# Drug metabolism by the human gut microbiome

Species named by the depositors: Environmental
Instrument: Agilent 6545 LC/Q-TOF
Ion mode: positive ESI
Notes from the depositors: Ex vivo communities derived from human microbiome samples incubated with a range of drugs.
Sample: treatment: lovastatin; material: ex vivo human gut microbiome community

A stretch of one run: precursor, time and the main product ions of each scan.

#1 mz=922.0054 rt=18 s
922.005(100);916.638(2);809.367(2);789.997(1);789.977(4);789.957(1);789.938(1);755.034(1);677.965(1);658.868(1);187.947(2)

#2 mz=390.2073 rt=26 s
362.773(38);362.753(72);301.795(100);227.160(51);195.004(54);118.844(77)

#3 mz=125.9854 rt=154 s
118.957(8);105.004(100);100.975(12);100.962(29);100.954(37)

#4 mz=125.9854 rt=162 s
114.812(20);113.423(21);103.068(53);103.057(100);102.420(13)

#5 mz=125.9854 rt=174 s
117.824(3);112.115(19);112.101(100);101.301(10);100.957(15);100.788(5)

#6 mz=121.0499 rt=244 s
121.051(100);114.958(1);109.945(1);104.026(1);104.007(1);103.009(1)

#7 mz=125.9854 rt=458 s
112.095(100);100.952(55)

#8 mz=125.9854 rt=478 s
112.106(100);105.452(11);105.277(13);100.314(6)

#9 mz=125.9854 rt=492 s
106.099(100)

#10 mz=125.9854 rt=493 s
119.944(100);112.954(40);106.487(92)

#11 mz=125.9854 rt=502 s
115.012(20);112.115(6);112.098(13);112.089(42);110.983(5);110.961(43);109.087(12);109.077(56);100.976(14);100.960(100);100.954(94)

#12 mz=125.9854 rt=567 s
113.962(100);101.542(22)

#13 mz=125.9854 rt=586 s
111.060(8);111.044(25);111.035(100);100.980(7);100.959(70)
